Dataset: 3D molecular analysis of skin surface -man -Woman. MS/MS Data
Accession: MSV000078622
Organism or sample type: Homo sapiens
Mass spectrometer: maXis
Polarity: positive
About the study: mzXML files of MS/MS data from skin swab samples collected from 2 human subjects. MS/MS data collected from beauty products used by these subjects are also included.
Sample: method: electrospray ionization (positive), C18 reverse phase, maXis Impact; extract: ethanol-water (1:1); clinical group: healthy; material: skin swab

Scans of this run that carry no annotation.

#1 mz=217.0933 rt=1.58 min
144.0814:100 147.0953:90 176.9403:51 197.0213:59 215.2426:94

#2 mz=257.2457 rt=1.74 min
95.0318:22 125.0944:28 129.0950:28 131.8550:13 138.1307:31 219.0936:31 219.2114:22 220.0993:13 223.0145:16 236.9365:28 237.1479:16 255.2584:37 257.2451:100

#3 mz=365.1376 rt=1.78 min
144.9329:11 181.9819:9 205.0949:10 224.8907:8 225.8559:7 247.7773:8 283.0365:11 298.0063:7 319.1418:9 319.1809:9 321.2038:10 325.1683:9 327.9486:5 342.1674:11 343.2322:12 348.0834:9 350.2331:9 357.2331:8 361.0503:6 361.1902:5 363.2737:11 365.1335:100

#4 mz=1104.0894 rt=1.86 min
181.0893:28 182.0870:28 183.0936:100 184.0718:39 184.1069:26 230.2265:31 470.8058:35 742.2382:11 748.7376:32 833.0838:35 882.0386:22 901.9341:17 944.1880:24 1042.2496:29 1083.9822:29

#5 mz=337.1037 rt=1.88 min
243.1689:18 245.0658:21 278.1794:21 280.1148:31 283.8380:21 293.1717:17 321.2151:20 331.2193:24 334.1854:6 334.9790:10 335.1102:17 337.1050:100

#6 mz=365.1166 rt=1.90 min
82.8657:70 83.0814:77 136.9496:57 145.0889:81 162.8231:58 180.9874:79 204.0788:68 209.0821:72 237.0745:100 299.1898:53 301.1588:70 305.8607:87 307.8620:66 323.2586:49 339.2361:45 343.1589:51 360.7558:25 361.9817:26 363.2115:72

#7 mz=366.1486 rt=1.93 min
132.9841:91 217.0860:91 224.0291:79 267.2573:59 286.9512:72 299.1897:48 311.1954:57 313.9296:91 323.2309:79 341.2441:100 341.4059:40 342.1676:66 345.1378:52

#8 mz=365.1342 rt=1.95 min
160.0765:10 197.0239:10 231.0422:7 247.7555:7 251.1064:8 283.1472:3 310.1500:9 310.1850:9 317.0440:9 319.1491:9 324.1429:12 341.1595:8 365.1323:100

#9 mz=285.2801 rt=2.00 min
168.9885:26 188.2292:35 195.1706:30 201.1805:32 224.9986:28 226.2363:44 242.9795:23 246.8887:29 267.7067:23 269.1741:24 283.1542:26 285.2765:100

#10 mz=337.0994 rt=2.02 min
128.0478:10 209.1454:10 223.0858:12 225.1119:8 237.1173:12 244.9909:12 292.8069:8 298.9006:8 303.2452:12 308.1484:9 311.1815:8 313.1367:8 319.0106:11 334.1742:7 335.1500:9 335.1878:6 337.1038:100

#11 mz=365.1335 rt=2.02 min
152.9088:10 187.0812:6 188.7729:8 208.0473:8 231.1271:8 236.0672:9 243.0135:10 251.0908:7 254.9469:7 267.0589:7 279.1028:9 283.0134:10 292.0208:9 302.8744:8 327.1061:11 358.4233:5 360.4420:5 362.3074:2 363.2551:3 365.1331:100

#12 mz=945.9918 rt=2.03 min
182.9904:27 184.9476:24 340.9612:13 493.0836:22 587.8292:18 659.6989:5 684.3610:15 734.9783:14 741.4460:28 854.2124:31 927.2859:9 943.8966:37 943.9837:100 945.9979:20

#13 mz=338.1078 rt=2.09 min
168.9187:64 183.8720:46 204.1159:92 243.0882:51 246.0358:65 262.2670:40 274.9555:37 295.1893:62 299.9721:43 305.7357:75 313.3484:48 314.0111:60 335.2159:19 336.2151:44 338.1039:100

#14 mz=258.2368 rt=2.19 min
97.0035:13 106.0357:28 120.0223:98 134.8521:83 143.0486:54 159.1311:87 180.8936:67 200.9292:100 223.0442:80 239.0397:93

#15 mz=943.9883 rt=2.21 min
289.0724:28 312.3832:5 481.3141:29 529.1384:22 650.3408:18 771.3649:24 853.0313:16 854.1943:14 914.5710:20 943.9953:100

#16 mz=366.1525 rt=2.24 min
110.0177:66 150.0330:100 193.2068:34 245.0905:62 279.0961:30 301.1431:43 324.1573:46 329.1828:79 343.1957:51 352.1021:54 359.2376:56 364.4054:69

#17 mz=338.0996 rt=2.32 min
110.0638:28 112.1239:25 148.0649:33 151.0540:38 156.8598:20 158.9557:28 181.0732:27 202.0596:28 203.9909:30 204.0818:36 251.0911:37 288.9511:39 291.1170:28 293.1957:23 295.1928:24 296.1271:22 307.1607:35 307.2480:40 315.1514:25 319.1816:14 333.1675:22 338.1045:100

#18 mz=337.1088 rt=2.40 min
111.0830:14 120.0791:7 186.0754:13 188.9589:7 221.2496:6 221.9458:9 223.7642:6 231.1514:10 241.1092:6 272.1079:8 273.1135:6 277.0352:9 286.9312:8 293.1716:11 295.2011:8 308.8896:10 309.1765:7 313.1632:6 313.2002:7 314.1522:6 335.2886:7 337.1040:100

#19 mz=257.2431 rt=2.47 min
103.0443:3 133.0599:20 139.1103:23 145.1201:30 172.0005:22 178.1709:31 191.0212:23 215.0586:31 218.0608:27 220.2116:28 221.1193:23 221.1489:30 237.2278:19 241.1803:13 243.1533:27 251.0656:14 251.1224:28 255.0836:17 255.1218:21 255.2235:25 257.2455:100

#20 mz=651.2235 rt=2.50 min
154.9906:26 192.0328:34 239.1013:14 295.1822:19 301.0690:26 307.1046:35 321.9537:31 337.0959:100 342.0794:20 375.7038:24 443.0687:31 449.1221:29 518.0672:22 533.9661:30 569.1599:20 571.9696:23 591.0087:37 591.1829:27 591.5168:27 595.5123:26

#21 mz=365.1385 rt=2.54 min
187.1328:3 197.9553:8 236.0702:10 243.1003:11 257.0486:9 292.1363:5 294.0922:4 319.1989:10 325.1183:11 326.9152:10 331.7190:9 335.1535:12 338.1810:9 342.1713:6 344.1660:11 357.1017:9 363.2929:9 365.1355:100

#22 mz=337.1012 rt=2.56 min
149.1322:12 180.0833:17 187.0647:10 187.9751:9 189.0244:22 223.0960:16 225.1118:18 251.1001:18 255.3091:5 261.8960:12 277.1144:20 279.1259:14 293.1781:16 321.1362:6 335.1497:8 337.1039:100

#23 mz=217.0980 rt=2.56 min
117.9640:32 127.0766:34 127.1058:9 143.0319:21 144.0791:100 145.0863:38 162.1658:5 170.0092:28 171.0905:33 174.9890:21 176.9268:32 178.0352:36 196.9456:16 208.0643:50 217.0967:51

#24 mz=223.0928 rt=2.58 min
112.0689:16 151.8939:18 153.0810:21 158.9955:6 161.0905:19 175.9936:27 179.1044:11 180.1448:24 183.9770:19 184.0607:20 184.9583:23 200.8727:22 203.0620:19 207.0978:14 221.0718:23 221.1606:14 223.0908:100

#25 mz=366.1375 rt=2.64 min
129.0182:51 177.9902:55 209.0850:45 215.0323:50 227.0572:55 254.7499:80 257.0647:27 263.0345:55 285.1706:57 301.3247:34 310.6937:59 340.1606:45 363.2400:66 366.1339:100

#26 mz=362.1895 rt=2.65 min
125.9753:87 163.0467:79 164.0802:60 183.0604:63 204.0163:56 242.0713:100 250.0858:77 260.7476:69 301.0691:60 304.1193:42 315.1758:77 317.0584:62 323.1584:67 327.0918:48 343.1663:44

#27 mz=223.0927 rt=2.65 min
103.1270:14 123.0392:24 123.1187:18 141.9532:16 167.1048:18 181.0568:26 183.1356:17 203.1499:13 207.1094:25 210.8267:15 219.0433:18 221.0806:27 221.1161:12 223.0938:100

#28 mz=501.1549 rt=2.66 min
86.0186:26 105.0419:33 177.0142:23 283.0567:16 369.1049:20 385.2226:22 411.2348:29 411.2954:14 432.0522:14 462.6866:20 476.9791:21 483.1366:25 501.1621:100

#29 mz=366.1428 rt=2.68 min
132.0813:86 153.8677:71 186.8335:72 199.0827:76 215.0702:59 223.1066:55 298.0066:49 300.0890:92 301.2140:47 302.1059:75 319.1563:69 323.2246:100 334.3270:63 350.8557:69 359.1961:39 362.4096:57 366.1475:86

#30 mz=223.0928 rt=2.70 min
109.0657:14 123.1187:9 128.9819:11 141.9620:15 147.0178:13 147.0396:10 149.0593:13 151.0463:8 163.0796:9 171.1202:21 182.0195:14 182.9956:13 199.0629:12 201.9771:12 205.0807:14 207.0550:10 207.1355:8 219.1494:14 221.0303:10 221.0681:12 221.0802:9 223.0937:100
